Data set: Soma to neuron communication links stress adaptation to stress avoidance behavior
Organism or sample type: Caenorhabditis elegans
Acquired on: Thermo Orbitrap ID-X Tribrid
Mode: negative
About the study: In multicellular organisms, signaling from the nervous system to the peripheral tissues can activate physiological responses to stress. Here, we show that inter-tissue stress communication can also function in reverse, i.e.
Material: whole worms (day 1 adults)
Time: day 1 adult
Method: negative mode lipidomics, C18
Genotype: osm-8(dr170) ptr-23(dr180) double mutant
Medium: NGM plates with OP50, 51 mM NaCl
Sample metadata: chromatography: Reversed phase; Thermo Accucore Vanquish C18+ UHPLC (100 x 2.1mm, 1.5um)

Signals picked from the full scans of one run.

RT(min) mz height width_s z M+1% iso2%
16.83 793.5702 1.9e5 9 - - -
16.83 773.6161 1.8e5 6 - - -
16.83 1484.1384 1.5e5 8 1 90 -
16.83 1461.1443 9.1e4 9 - - -
16.83 441.3217 7.7e4 15 - - -
16.83 429.1762 6.8e4 30 - - -
16.83 411.3474 6.7e4 23 - - -
16.83 413.3268 6.7e4 30 - - -
16.83 801.6451 6.2e4 11 - - -
16.83 357.2641 6.1e4 24 - - -
16.83 375.2384 6.0e4 32 - - -
16.83 515.3220 5.3e4 20 - - -
16.83 459.1868 5.0e4 24 - - -
16.83 309.2797 4.9e4 27 - - -
16.83 369.2277 4.7e4 12 - - -
16.85 874.6528 2.8e5 12 1 60 -
16.85 768.5898 2.4e5 8 - - -
16.85 641.5176 2.1e5 6 - - -
16.85 848.6373 1.9e5 9 1 58 -
16.85 311.1862 1.4e5 82 - - -
16.85 355.2485 8.5e4 23 - - -
16.85 413.2539 7.2e4 21 - - -
16.85 397.3318 7.1e4 55 - - -
16.85 281.1393 6.3e4 29 - - -
16.85 529.3013 6.1e4 272 - - -
16.85 448.2264 5.9e4 44 - - -
16.85 420.2315 5.8e4 27 - - -
16.85 343.2485 5.8e4 32 - - -
16.85 435.2594 5.6e4 32 - - -
16.85 587.3067 5.5e4 14 - - -
16.85 388.2054 5.1e4 23 - - -
16.85 416.2003 4.7e4 20 - - -
16.88 551.5404 3.8e5 6 1 45 -
16.88 796.5851 3.6e5 6 1 54 -
16.88 957.6864 3.3e5 9 1 41 -
16.88 878.6603 9.1e4 9 - - -
16.88 427.2332 8.1e4 30 - - -
16.88 443.1919 6.6e4 33 - - -
16.88 341.1237 6.3e4 26 - - -
16.88 427.3424 5.6e4 12 - - -
16.88 469.3529 5.2e4 12 - - -
16.88 301.0926 5.1e4 29 - - -
16.88 851.6406 4.9e4 8 - - -
16.88 473.2021 4.5e4 23 - - -
16.88 261.1706 4.3e4 27 - - -
16.90 866.5884 1.1e5 6 - - -
16.90 391.2333 5.3e4 21 - - -
16.90 894.5803 4.9e4 20 - - -
16.93 746.5698 2.5e5 8 1 56 -
16.93 882.6577 2.2e5 8 1 62 -
16.93 360.1740 5.5e4 26 - - -
16.95 972.6953 3.5e5 6 1 55 -
16.95 893.6670 3.2e5 6 1 61 -
16.95 866.6477 2.3e5 6 - - -
16.98 798.5622 1.1e5 6 - - -
16.98 509.2600 5.2e4 26 - - -
17.00 685.5728 3.9e5 8 - - -
17.00 838.5930 2.8e5 8 1 56 -
17.00 989.7128 7.7e4 6 - - -
17.00 659.5579 6.4e4 6 - - -
17.00 300.1531 4.3e4 18 - - -
17.03 583.5667 2.6e5 6 1 43 -
17.03 757.6183 1.9e5 6 - - -
17.03 682.5258 6.9e4 9 - - -
17.03 656.5102 5.9e4 8 - - -
17.03 314.0097 4.6e4 17 - - -
17.03 481.2287 4.5e4 15 - - -
17.05 995.7264 1.3e5 8 1 55 -
17.05 855.6194 9.7e4 6 - - -
17.05 798.5996 8.5e4 12 - - -
17.05 929.6916 5.0e4 8 - - -
17.08 337.2357 7.0e4 15 - - -
17.08 305.0229 5.3e4 12 - - -
17.08 257.2394 5.0e4 43 - - -
17.08 317.9765 4.7e4 14 - - -
17.08 299.0059 4.6e4 9 - - -
17.11 714.6247 3.8e5 6 1 48 -
17.11 681.5576 1.5e5 11 - - -
17.11 861.6964 8.4e4 6 - - -
17.11 741.5676 5.3e4 9 - - -
17.13 854.5876 3.7e5 8 1 48 -
17.13 708.6142 1.9e5 11 - - -
17.13 875.6564 1.8e5 11 - - -
17.13 768.5904 1.2e5 8 - - -
17.13 670.5990 1.2e5 6 - - -
17.16 866.3370 2.3e5 6 - - -
17.16 954.6844 2.1e5 6 - - -
17.16 813.6623 1.9e5 6 - - -
17.16 746.5695 1.8e5 9 - - -
17.16 884.6738 1.2e5 12 1 61 -
17.18 592.5650 2.6e5 5 - - -
17.18 1396.1690 2.4e5 6 1 107 -
17.18 752.5495 2.3e5 5 - - -
17.18 745.5887 1.9e5 5 - - -
17.18 847.6889 1.3e5 9 - - -
17.18 395.1918 1.0e5 180 - - -
17.18 415.2697 5.3e4 75 - - -
17.18 441.3216 4.8e4 47 - - -
17.21 709.6343 3.3e5 6 1 43 -
17.21 714.5870 2.9e5 6 - - -
17.21 906.8477 1.9e5 8 - - -
17.21 1468.1994 1.9e5 6 - - -
17.21 810.6458 1.7e5 6 - - -
17.21 762.5915 1.6e5 5 - - -
17.21 900.6685 1.6e5 9 1 50 -
17.21 443.2470 1.5e5 9 - - -
17.21 712.6088 1.3e5 6 - - -
17.21 794.6506 1.2e5 6 - - -
17.21 868.6869 1.0e5 6 - - -
17.21 854.6716 9.9e4 6 - - -
17.21 463.3276 9.0e4 94 - - -
17.21 376.1690 6.5e4 40 - - -
17.23 710.5930 2.8e5 8 1 64 35
17.23 665.5829 2.1e5 8 - - -
17.23 740.6036 2.0e5 6 - - -
17.23 1283.1418 2.0e5 6 - - -
17.23 780.5646 2.0e5 6 - - -
17.23 752.6029 1.8e5 9 - - -
17.23 878.8164 1.7e5 6 1 64 -
17.23 706.6095 1.7e5 6 - - -
17.23 838.6759 1.6e5 8 - - -
17.23 791.5360 1.4e5 6 - - -
17.23 742.6184 1.2e5 8 - - -
17.23 485.2753 6.0e4 20 - - -
17.26 717.5670 2.6e5 11 - - -
17.26 731.5503 9.0e4 14 - - -
17.26 416.0214 7.2e4 87 - - -
17.26 355.1394 6.0e4 166 - - -
17.26 311.1134 5.0e4 53 - - -
17.28 822.6003 2.6e5 6 - - -
17.28 877.7002 1.4e5 6 - - -
17.28 301.2018 7.5e4 154 - - -
17.31 739.6450 3.9e5 6 - - -
17.31 814.5859 3.1e5 6 1 57 -
17.31 690.5801 3.0e5 6 1 46 -
17.31 941.6919 2.3e5 5 1 50 -
17.31 369.1551 5.9e4 114 - - -
17.31 575.3069 5.0e4 55 - - -
17.33 708.6140 2.1e5 8 1 36 -
17.33 731.5959 1.8e5 9 - - -
17.33 817.6553 1.6e5 6 1 46 -
17.33 369.1914 7.1e4 69 - - -
17.33 744.6352 6.3e4 8 - - -
17.33 427.3061 5.6e4 84 - - -
17.33 432.2316 5.4e4 139 - - -
17.33 316.1480 5.3e4 59 - - -
17.33 349.1863 5.0e4 20 - - -
17.33 529.2649 4.8e4 49 - - -
17.33 346.1584 4.7e4 172 - - -
17.33 404.2003 4.6e4 47 - - -
17.33 290.1324 4.4e4 27 - - -
17.36 768.5913 3.1e5 9 1 64 -
17.36 921.7268 2.1e5 8 - - -
17.36 741.6255 1.4e5 9 - - -
17.36 517.2651 8.1e4 142 - - -
17.36 443.1919 7.5e4 15 - - -
17.36 1036.6879 7.4e4 6 - - -
17.36 387.2383 5.9e4 55 - - -
17.36 545.2963 5.7e4 53 - - -
17.36 297.1705 5.6e4 24 - - -
17.36 347.2071 5.2e4 58 - - -
17.36 519.2443 5.2e4 26 - - -
17.36 300.1531 5.0e4 24 - - -
17.36 683.1005 5.0e4 18 - - -
17.36 491.2857 4.9e4 56 - - -
17.36 413.3268 4.7e4 29 - - -
17.36 441.2853 4.3e4 26 - - -
17.38 934.6974 2.9e5 6 1 80 -
17.38 1000.7359 1.4e5 8 1 82 -
17.38 309.1705 8.1e4 37 - - -
17.38 503.2494 7.4e4 143 - - -
17.38 341.2693 7.0e4 26 - - -
17.38 501.2336 5.6e4 27 - - -
17.38 479.2493 5.3e4 35 - - -
17.38 330.1637 5.3e4 55 - - -
17.38 353.1964 5.0e4 24 - - -
17.38 485.2387 4.8e4 24 - - -
17.38 545.2599 4.4e4 12 - - -
17.41 827.5968 1.6e5 9 - - -
17.41 623.5723 8.6e4 61 - - -
17.41 471.2232 8.3e4 26 - - -
17.41 403.1605 7.8e4 47 - - -
17.41 355.2849 7.6e4 148 - - -
17.41 385.2227 7.2e4 171 - - -
17.41 455.2281 6.1e4 27 - - -
17.41 427.2333 5.7e4 52 - - -
17.41 521.2600 5.7e4 27 - - -
17.41 463.2544 5.5e4 59 - - -
17.41 315.2175 5.4e4 18 - - -
17.41 385.3139 5.0e4 20 - - -
17.41 429.1762 5.0e4 56 - - -
17.41 491.2129 4.6e4 20 - - -
17.41 411.3111 4.6e4 21 - - -
17.44 287.1862 1.1e5 207 - - -
17.44 334.1586 8.0e4 49 - - -
17.44 561.2913 7.0e4 34 - - -
17.44 343.2485 6.9e4 50 - - -
17.44 325.1290 6.5e4 29 - - -
17.44 325.2019 6.4e4 27 - - -
17.44 261.0978 5.8e4 26 - - -
17.44 273.9785 4.7e4 27 - - -
17.44 375.2384 4.6e4 32 - - -
17.44 257.2396 4.5e4 27 - - -
17.44 429.2852 4.4e4 29 - - -
17.46 737.6294 3.3e5 6 1 57 -
17.46 971.7027 2.5e5 9 1 54 -
17.46 311.2590 7.4e4 49 - - -
17.46 435.2595 5.8e4 26 - - -
17.46 421.2438 5.3e4 26 - - -
17.49 667.5514 3.1e5 11 1 40 -
17.49 880.6035 1.4e5 6 - - -
17.49 886.6888 6.1e4 6 - - -
17.49 289.0927 4.5e4 32 - - -
17.51 760.5851 3.4e5 8 1 60 -
17.51 844.6862 2.3e5 6 - - -
17.51 986.7114 1.4e5 9 1 50 -
17.51 682.5257 6.7e4 9 - - -
17.51 531.3171 5.5e4 29 - - -
17.51 367.2486 4.7e4 17 - - -
17.54 730.5469 2.2e5 11 - - -
17.54 759.5348 1.8e5 6 1 60 -
17.56 770.6058 3.5e5 8 1 51 -
17.56 1003.7287 8.3e4 9 1 50 -
17.59 672.5697 3.3e5 6 1 42 -
17.59 778.6168 1.3e5 6 - - -
17.59 750.5874 9.6e4 14 - - -
17.59 759.6317 9.0e4 6 - - -
17.59 385.2591 6.0e4 26 - - -
17.59 655.5069 5.6e4 8 - - -
17.59 787.3762 5.0e4 6 - - -
17.61 787.6321 2.2e5 6 1 44 -
17.61 908.5960 1.2e5 8 - - -
17.64 657.5783 3.0e5 8 - - -
17.64 888.6686 2.5e5 9 - - -
17.64 705.5669 1.5e5 9 1 47 -
17.64 848.6163 1.3e5 6 - - -
17.66 704.5958 3.3e5 6 - - -
17.66 828.6010 2.6e5 8 - - -
17.66 782.6101 1.3e5 6 - - -
17.66 988.7356 1.2e5 9 1 52 -
17.66 347.1343 6.2e4 154 - - -
17.69 769.6188 3.4e5 6 1 54 -
17.69 732.6182 3.3e5 8 - - -
17.69 868.6033 3.3e5 8 1 40 -
17.69 856.6868 2.6e5 6 - - -
17.69 722.6298 9.8e4 8 - - -
17.69 692.6193 6.2e4 18 - - -
17.69 950.6063 4.9e4 17 - - -
17.71 826.6754 3.0e5 6 1 37 -
17.71 889.6718 2.5e5 11 1 45 -
17.71 968.7002 2.3e5 6 1 53 -
17.71 838.5928 2.0e5 9 1 43 -
17.71 461.2024 8.0e4 143 - - -
17.71 728.5590 7.1e4 38 - - -
17.74 732.5906 1.1e5 6 - - -
17.74 289.0303 6.1e4 46 - - -
17.74 339.1808 5.5e4 27 - - -
17.77 682.5982 3.8e5 8 1 39 -
17.77 861.7052 2.6e5 9 1 69 -
17.77 752.6396 2.4e5 6 - - -
17.77 890.8526 1.6e5 6 - - -
17.77 754.6540 9.6e4 5 - - -
17.77 740.6399 8.8e4 6 - - -
17.77 487.2181 6.6e4 52 - - -
17.77 325.3110 5.2e4 30 - - -
17.79 782.6504 3.8e5 6 1 43 -
17.79 712.6085 1.9e5 6 - - -
17.79 796.6653 1.8e5 6 1 41 -
17.79 786.5529 1.6e5 8 - - -
17.79 920.8630 1.5e5 6 - - -
17.79 519.4386 1.4e5 6 - - -
17.79 724.6082 1.4e5 6 - - -
17.79 725.6054 1.2e5 12 - - -
17.79 852.6917 1.1e5 6 - - -
17.79 896.7172 1.0e5 8 - - -
17.79 726.6247 1.0e5 6 - - -
17.79 563.3069 6.4e4 24 - - -
17.79 866.7067 6.3e4 8 - - -
17.79 545.2600 5.6e4 21 - - -
17.79 441.2490 5.5e4 58 - - -
17.79 397.3319 4.7e4 35 - - -
17.84 918.7235 3.4e5 6 - - -
17.84 755.6394 1.1e5 6 - - -
17.87 818.5783 2.1e5 6 - - -
17.87 815.6802 1.5e5 6 - - -
17.87 714.6244 1.5e5 6 - - -
17.87 383.1706 7.4e4 56 - - -
17.87 374.1897 5.7e4 24 - - -
17.87 273.1706 5.1e4 49 - - -
17.87 385.2591 5.1e4 23 - - -
17.87 448.2266 4.9e4 24 - - -
17.89 968.7002 3.4e5 8 1 63 -
17.89 889.6718 2.8e5 6 1 46 -
17.89 667.5513 2.6e5 9 1 43 -
17.89 935.7423 1.6e5 9 - - -
17.89 695.5735 1.5e5 11 - - -
17.89 906.7318 1.3e5 11 - - -
17.89 427.1969 6.7e4 157 - - -
17.89 281.1756 5.5e4 17 - - -
17.89 371.2435 5.1e4 44 - - -
17.89 955.7084 4.9e4 6 - - -
17.89 531.2443 4.6e4 47 - - -
17.92 862.6527 1.4e5 6 - - -
17.92 620.5617 1.2e5 6 - - -
17.92 840.6084 9.9e4 9 - - -
17.92 505.2286 4.8e4 47 - - -
17.92 507.2807 4.7e4 14 - - -
17.94 687.5562 1.8e5 6 - - -
17.94 732.5909 1.0e5 6 - - -
17.94 325.2018 5.6e4 26 - - -
17.94 1067.7223 5.1e4 6 - - -
17.97 985.7185 2.3e5 8 1 54 20
17.97 812.6163 2.2e5 8 1 54 -
17.97 902.6840 1.4e5 11 - - -
17.97 906.6908 8.2e4 8 - - -
17.99 437.4359 3.2e5 6 - - -
17.99 858.7017 2.1e5 11 - - -
17.99 260.1218 7.3e4 214 - - -
17.99 261.0978 6.3e4 152 - - -
17.99 314.0097 5.7e4 47 - - -
17.99 315.1084 5.5e4 21 - - -
17.99 719.5821 4.9e4 12 - - -
17.99 270.2517 4.6e4 23 - - -
17.99 349.1863 4.6e4 24 - - -
18.02 771.6373 1.7e5 6 - - -
18.02 1000.7274 1.4e5 9 - - -
18.02 774.6007 1.4e5 6 - - -
18.04 743.5822 9.7e4 8 - - -
18.07 936.7453 9.6e4 8 - - -
18.10 801.6469 1.1e5 6 - - -
18.10 369.2642 7.2e4 41 - - -
18.10 421.2438 5.5e4 20 - - -
18.10 305.1239 4.9e4 17 - - -
18.10 708.5856 4.9e4 6 - - -
18.10 289.0342 4.6e4 20 - - -
18.12 451.2180 7.1e4 70 - - -
18.12 399.1656 4.9e4 23 - - -
18.12 295.2276 4.8e4 26 - - -
18.12 455.3373 4.4e4 15 - - -
18.15 291.1448 8.5e4 154 - - -
18.15 559.3120 5.0e4 21 - - -
18.15 471.2232 4.9e4 20 - - -
18.15 431.2646 4.4e4 46 - - -
18.17 663.5565 3.1e5 6 - - -
18.17 736.6453 3.0e5 8 1 57 -
18.17 608.5963 3.0e5 6 1 46 -
18.17 882.6189 2.6e5 8 1 47 -
18.17 299.2226 5.2e4 21 - - -
18.17 270.2154 4.6e4 49 - - -
18.20 637.5348 3.8e5 5 - - -
18.20 770.6055 1.2e5 6 1 53 -
18.22 1003.7550 2.1e5 6 - - -
18.22 1028.7663 1.3e5 9 - - -
18.25 313.0782 2.2e5 5 - - -
18.25 465.2337 7.8e4 81 - - -
18.25 261.1341 7.7e4 250 - - -
18.25 325.1291 6.3e4 49 - - -
18.25 434.2109 5.3e4 93 - - -
18.25 341.2693 5.0e4 40 - - -
18.25 435.2594 4.6e4 32 - - -
18.27 934.8794 4.0e5 8 1 67 -
18.27 726.6237 3.9e5 8 1 52 -
18.27 906.8483 3.5e5 6 - - -
18.27 810.6824 2.9e5 6 - - -
18.27 620.5962 2.4e5 6 - - -
18.27 738.6241 2.2e5 6 1 75 -
18.27 866.7074 1.6e5 5 - - -
18.27 808.6660 1.1e5 6 - - -
18.27 838.6759 1.0e5 6 - - -
18.27 493.2287 8.0e4 172 - - -
18.27 257.2395 7.4e4 20 - - -
18.27 299.0059 6.9e4 148 - - -
18.27 274.1375 6.6e4 152 - - -
18.27 519.2443 6.1e4 119 - - -
18.27 355.2122 5.7e4 145 - - -
18.27 397.2227 5.2e4 81 - - -
18.27 358.1947 4.6e4 11 - - -
18.30 742.6184 2.6e5 6 - - -
18.30 740.6400 1.7e5 6 1 41 -
18.30 808.5965 1.7e5 6 - - -
18.30 874.6351 1.7e5 6 - - -
18.30 734.6406 1.4e5 6 - - -
18.30 790.6221 1.1e5 8 - - -
18.30 656.5748 1.1e5 6 - - -
18.30 471.2595 8.2e4 69 - - -
18.30 349.1863 8.2e4 11 - - -
18.30 875.7202 7.5e4 8 - - -
18.30 778.6556 7.0e4 6 - - -
18.30 819.5676 6.9e4 6 - - -
18.30 515.2493 6.6e4 69 - - -
18.30 786.6450 6.5e4 8 - - -
18.30 335.1709 6.4e4 165 - - -
18.30 509.2600 6.3e4 72 - - -
18.30 547.3120 6.2e4 75 - - -
18.30 441.2127 6.1e4 31 - - -
18.30 332.1430 5.8e4 154 - - -
18.30 297.1706 5.8e4 157 - - -
18.30 487.2908 5.0e4 134 - - -
18.30 391.2332 4.9e4 50 - - -
18.32 824.6602 4.0e5 9 1 41 19
